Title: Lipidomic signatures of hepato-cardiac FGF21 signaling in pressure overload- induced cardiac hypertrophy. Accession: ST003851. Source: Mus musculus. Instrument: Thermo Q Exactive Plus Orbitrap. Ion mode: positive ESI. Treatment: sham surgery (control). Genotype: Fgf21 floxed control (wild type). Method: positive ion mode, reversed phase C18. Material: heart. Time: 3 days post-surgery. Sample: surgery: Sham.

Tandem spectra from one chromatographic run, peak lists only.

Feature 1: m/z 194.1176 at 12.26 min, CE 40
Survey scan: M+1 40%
peak 194.1172 100
peak 135.0440 91
peak 58.0660 18
peak 107.0494 15
peak 176.1064 6
peak 149.0595 4
peak 152.0712 3
peak 134.0970 3

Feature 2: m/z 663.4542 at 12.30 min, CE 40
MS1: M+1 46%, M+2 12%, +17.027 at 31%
peak 327.0771 100
peak 551.3292 79
peak 439.2023 78
peak 607.3897 73
peak 383.1397 67
peak 495.2628 64
peak 57.0708 44
peak 251.0467 18
peak 663.4517 16
peak 233.0359 7
peak 559.5659 7
peak 91.0547 7
peak 659.9423 6
peak 507.6643 6
peak 147.1161 5
peak 99.1076 5
peak 156.1324 5

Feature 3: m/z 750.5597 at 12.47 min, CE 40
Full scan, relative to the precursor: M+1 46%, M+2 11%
peak 88.1126 100

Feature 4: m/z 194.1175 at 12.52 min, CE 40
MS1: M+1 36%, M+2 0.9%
peak 194.1172 100
peak 135.0440 85
peak 58.0659 18
peak 107.0493 12
peak 176.1068 5
peak 149.0597 5
peak 133.0645 4
peak 152.0698 4
peak 148.1121 4
peak 105.0704 4
peak 134.0968 4
peak 61.0505 3
peak 93.0640 3
peak 172.9229 3

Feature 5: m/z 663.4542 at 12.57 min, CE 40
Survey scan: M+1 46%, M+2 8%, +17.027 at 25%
peak 327.0778 100
peak 551.3271 72
peak 383.1396 59
peak 495.2646 58
peak 607.3918 56
peak 439.2025 55
peak 57.0708 40
peak 251.0470 14
peak 663.4529 12
peak 91.0546 6
peak 145.9522 5
peak 123.1183 5
peak 147.1165 4

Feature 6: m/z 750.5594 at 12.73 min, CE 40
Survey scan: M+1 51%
peak 88.1126 100

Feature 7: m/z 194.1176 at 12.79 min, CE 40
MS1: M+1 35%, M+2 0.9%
peak 194.1171 100
peak 135.0440 82
peak 58.0660 19
peak 107.0493 16
peak 148.1117 6
peak 176.1063 5
peak 134.0968 4
peak 152.0703 3
peak 149.0591 3
peak 124.0760 3
peak 106.8776 3

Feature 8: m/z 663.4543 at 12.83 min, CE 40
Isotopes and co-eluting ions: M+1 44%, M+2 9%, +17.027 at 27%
peak 327.0771 100
peak 383.1396 80
peak 551.3268 76
peak 607.3907 71
peak 439.2003 71
peak 495.2636 59
peak 57.0708 42
peak 251.0471 18
peak 663.4531 14
peak 147.1165 9
peak 233.0347 6
peak 139.0794 5
peak 334.7861 5
peak 59.0611 5
peak 532.9147 5

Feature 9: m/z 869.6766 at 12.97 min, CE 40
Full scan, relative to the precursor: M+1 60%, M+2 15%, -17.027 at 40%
peak 86.0970 100
peak 184.0745 71
peak 96.0154 69
peak 721.5716 69
peak 644.2405 67
peak 104.1079 66
peak 299.2453 64

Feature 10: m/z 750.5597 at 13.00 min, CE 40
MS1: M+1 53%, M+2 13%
peak 88.1126 100

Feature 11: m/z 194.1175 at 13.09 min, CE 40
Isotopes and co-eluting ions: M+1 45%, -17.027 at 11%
peak 194.1172 100
peak 135.0441 73
peak 58.0661 19
peak 107.0495 15
peak 176.1067 8
peak 134.0960 8
peak 152.0704 6
peak 149.0603 6
peak 133.0642 5
peak 148.1116 5
peak 154.1603 5
peak 97.9908 4

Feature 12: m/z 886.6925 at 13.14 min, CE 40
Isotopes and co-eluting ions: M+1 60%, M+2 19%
peak 86.0970 100
peak 197.0803 88
peak 91.0547 78
peak 184.0748 72
peak 88.1123 59
peak 133.9513 55
peak 856.2911 53
peak 119.0850 53
peak 81.0704 48
peak 362.2529 44
peak 106.9565 43
peak 123.8576 40

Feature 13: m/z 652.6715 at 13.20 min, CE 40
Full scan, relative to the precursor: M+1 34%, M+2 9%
peak 88.1126 100

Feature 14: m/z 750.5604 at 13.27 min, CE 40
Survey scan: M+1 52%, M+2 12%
peak 88.1126 100
peak 184.0730 17
peak 86.0970 5
peak 185.0765 4
peak 124.9998 4

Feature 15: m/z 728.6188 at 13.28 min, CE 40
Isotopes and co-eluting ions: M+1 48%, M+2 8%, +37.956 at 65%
peak 60.0816 100
peak 337.2723 6
peak 59.0611 5
peak 81.0704 3
peak 88.1126 3

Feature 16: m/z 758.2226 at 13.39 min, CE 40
peak 299.0609 100
peak 73.0475 82
peak 91.0578 78
peak 149.0447 47
peak 225.0424 36
peak 167.0552 34
peak 281.0502 32
peak 359.0278 31
peak 184.0730 26
peak 429.0872 26
peak 344.9756 24
peak 355.0691 21
peak 239.0944 19
peak 415.0354 19
peak 503.1055 19
peak 283.0297 17
peak 221.0839 16
peak 266.9984 14
peak 285.0089 13
peak 341.0170 8
peak 268.9776 8
peak 227.0215 8
peak 86.0970 7
peak 324.9857 6
peak 124.9998 6
peak 342.9958 5
peak 295.1027 4

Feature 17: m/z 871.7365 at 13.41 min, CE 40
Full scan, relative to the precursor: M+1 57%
peak 184.0730 100
peak 86.0969 25
peak 124.9998 17

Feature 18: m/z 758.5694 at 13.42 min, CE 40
peak 299.0609 100
peak 73.0475 86
peak 91.0578 67
peak 149.0446 44
peak 167.0551 31
peak 359.0275 31
peak 225.0424 30
peak 281.0505 30
peak 184.0730 28
peak 429.0872 24
peak 344.9756 23
peak 355.0692 22
peak 239.0945 18
peak 415.0354 16
peak 503.1057 15
peak 221.0839 15
peak 283.0295 15
peak 285.0084 12
peak 266.9985 11
peak 86.0969 9
peak 341.0165 7
peak 300.0620 6
peak 268.9771 6
peak 227.0218 6
peak 324.9859 6
peak 124.9996 5
peak 295.1017 4
peak 342.9954 4

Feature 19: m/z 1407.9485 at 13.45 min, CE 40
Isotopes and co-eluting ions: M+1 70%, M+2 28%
peak 651.5345 100
peak 642.4222 9
peak 117.0697 5
peak 291.2313 5
peak 131.0855 4
peak 105.0703 4

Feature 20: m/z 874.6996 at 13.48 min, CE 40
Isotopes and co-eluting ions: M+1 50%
peak 184.0731 100
peak 86.0970 27
peak 124.9998 20
peak 816.6437 13
peak 98.9846 3
peak 71.0737 3

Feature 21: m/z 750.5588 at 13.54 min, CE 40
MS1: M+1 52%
peak 88.1126 100

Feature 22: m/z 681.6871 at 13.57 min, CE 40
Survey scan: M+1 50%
peak 88.1125 100
peak 264.2677 10
peak 576.5707 3

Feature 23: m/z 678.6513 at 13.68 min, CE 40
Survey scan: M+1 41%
peak 59.0612 100
peak 88.1126 4

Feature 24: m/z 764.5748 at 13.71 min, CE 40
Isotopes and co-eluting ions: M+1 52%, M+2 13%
peak 102.1280 100
peak 60.0816 8

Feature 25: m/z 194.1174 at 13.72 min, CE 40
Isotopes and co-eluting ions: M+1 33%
peak 194.1171 100
peak 135.0440 67
peak 58.0659 18
peak 107.0496 15
peak 148.1122 11
peak 176.1070 9
peak 152.0704 8
peak 149.0596 7
peak 133.0650 6
peak 124.0757 5
peak 134.0963 5
peak 114.8894 4
peak 152.1061 4
peak 126.8930 4
peak 52.0706 3

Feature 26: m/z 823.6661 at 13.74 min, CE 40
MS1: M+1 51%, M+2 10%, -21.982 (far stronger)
peak 764.5913 100
peak 86.0969 69
peak 823.6627 52
peak 640.5999 44
peak 146.9816 35
peak 71.0737 16
peak 378.3717 6
peak 93.0703 3
peak 79.0550 3
peak 67.0549 3
peak 184.0735 3
peak 81.0705 3

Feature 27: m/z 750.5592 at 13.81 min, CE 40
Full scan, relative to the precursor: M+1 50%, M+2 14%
peak 88.1126 100

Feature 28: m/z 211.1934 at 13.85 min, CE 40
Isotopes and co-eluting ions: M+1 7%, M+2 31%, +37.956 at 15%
peak 88.1126 100
peak 151.1112 5
peak 123.0804 3

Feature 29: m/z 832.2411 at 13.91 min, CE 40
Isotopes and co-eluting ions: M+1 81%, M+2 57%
peak 355.0690 100
peak 73.0475 75
peak 91.0579 69
peak 299.0610 61
peak 149.0447 30
peak 239.0944 29
peak 184.0732 27
peak 285.0088 26
peak 167.0553 25
peak 225.0426 24
peak 221.0837 22
peak 281.0501 18
peak 344.9761 17
peak 359.0274 15
peak 268.9777 14
peak 415.0359 12
peak 429.0874 12
peak 283.0295 12
peak 266.9980 11
peak 86.0970 7
peak 418.9940 7
peak 227.0213 6
peak 402.9634 6
peak 373.0795 6
peak 503.1059 5
peak 124.9998 4
peak 295.1021 4
peak 341.0172 4

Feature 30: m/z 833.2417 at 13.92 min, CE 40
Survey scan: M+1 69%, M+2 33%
peak 73.0475 100
peak 91.0578 99
peak 355.0689 82
peak 356.0698 66
peak 299.0609 54
peak 149.0446 35
peak 167.0551 32
peak 225.0425 31
peak 184.0731 31
peak 300.0614 31
peak 239.0945 29
peak 285.0091 28
peak 221.0840 23
peak 281.0501 18
peak 268.9776 17
peak 344.9768 14
peak 359.0270 14
peak 266.9984 13
peak 283.0296 12
peak 286.0091 12
peak 416.0364 11
peak 86.0968 11
peak 345.9777 11
peak 226.0435 10
peak 430.0878 10
peak 240.0954 10
peak 415.0342 9
peak 282.0508 9

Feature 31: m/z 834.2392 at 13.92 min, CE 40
peak 184.0730 100
peak 73.0475 63
peak 91.0579 62
peak 355.0691 42
peak 299.0610 29
peak 357.0669 28
peak 86.0969 28
peak 124.9999 23
peak 149.0447 22
peak 356.0695 21
peak 239.0943 18
peak 225.0424 17
peak 167.0552 16
peak 221.0839 15
peak 301.0588 13
peak 300.0620 12
peak 285.0062 11
peak 281.0506 8
peak 268.9749 7
peak 344.9760 7
peak 287.0075 6
peak 283.0254 6
peak 359.0264 6
peak 240.0948 6
peak 266.9974 6
peak 361.0270 5
peak 346.9745 5
peak 75.0443 5

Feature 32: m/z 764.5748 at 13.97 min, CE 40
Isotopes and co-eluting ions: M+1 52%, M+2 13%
peak 102.1281 100
peak 60.0816 9

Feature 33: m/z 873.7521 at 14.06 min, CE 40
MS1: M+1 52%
peak 184.0731 100
peak 86.0970 26
peak 125.0000 17
peak 185.0769 4
peak 98.9844 4

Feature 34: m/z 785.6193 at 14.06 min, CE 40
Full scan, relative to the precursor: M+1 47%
peak 59.0612 100
peak 184.0730 12
peak 86.0970 4
peak 337.2739 4
peak 338.2772 3

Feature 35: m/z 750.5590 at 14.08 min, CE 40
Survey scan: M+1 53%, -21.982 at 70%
peak 88.1126 100

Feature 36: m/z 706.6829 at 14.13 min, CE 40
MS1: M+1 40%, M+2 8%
peak 59.0612 100

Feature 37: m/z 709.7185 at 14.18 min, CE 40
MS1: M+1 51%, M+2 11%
peak 88.1125 100
peak 264.2680 11

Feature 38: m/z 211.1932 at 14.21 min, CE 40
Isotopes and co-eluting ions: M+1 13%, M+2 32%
peak 88.1126 100

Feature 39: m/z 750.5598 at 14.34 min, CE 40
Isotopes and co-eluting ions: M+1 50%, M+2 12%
peak 88.1126 100

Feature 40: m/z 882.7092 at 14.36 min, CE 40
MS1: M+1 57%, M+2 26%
peak 88.1129 100
peak 184.0732 81
peak 102.1281 68
peak 499.1342 53
peak 765.4810 52
peak 209.8156 51
peak 481.2465 51
peak 434.7309 45
peak 198.8712 45
peak 81.0700 43
peak 369.9808 42
peak 217.8749 41

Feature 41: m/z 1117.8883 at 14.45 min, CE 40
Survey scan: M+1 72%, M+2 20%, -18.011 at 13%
peak 88.1125 100
peak 282.2791 11

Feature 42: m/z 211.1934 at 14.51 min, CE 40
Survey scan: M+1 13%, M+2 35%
peak 88.1126 100
peak 151.1116 4

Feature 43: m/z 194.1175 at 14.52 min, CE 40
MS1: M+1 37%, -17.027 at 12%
peak 194.1169 100
peak 135.0439 63
peak 176.1071 20
peak 58.0659 18
peak 148.1116 15
peak 107.0494 13
peak 134.0961 10
peak 124.0759 7
peak 133.0649 7
peak 149.0601 7
peak 152.0706 6
peak 160.9272 5

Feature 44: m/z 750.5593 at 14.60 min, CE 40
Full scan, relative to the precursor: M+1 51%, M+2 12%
peak 88.1126 100

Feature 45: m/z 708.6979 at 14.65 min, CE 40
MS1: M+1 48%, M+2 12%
peak 59.0612 100
peak 88.1126 3

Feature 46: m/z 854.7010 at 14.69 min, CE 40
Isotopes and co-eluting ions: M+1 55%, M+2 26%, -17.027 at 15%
peak 60.0816 100
peak 88.1126 4

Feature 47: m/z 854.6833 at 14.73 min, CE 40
peak 60.0816 100
peak 88.1125 3

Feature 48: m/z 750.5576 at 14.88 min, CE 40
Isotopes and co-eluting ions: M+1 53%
peak 88.1126 100

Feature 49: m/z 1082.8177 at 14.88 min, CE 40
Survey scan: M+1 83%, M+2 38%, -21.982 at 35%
peak 84.0811 100
peak 81.0704 73
peak 88.1127 67
peak 708.4903 63
peak 741.8913 57
peak 228.2548 57

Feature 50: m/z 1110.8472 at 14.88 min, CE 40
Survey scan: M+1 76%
peak 88.1126 100

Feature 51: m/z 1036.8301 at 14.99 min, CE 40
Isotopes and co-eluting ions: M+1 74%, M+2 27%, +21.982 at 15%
peak 88.1126 100
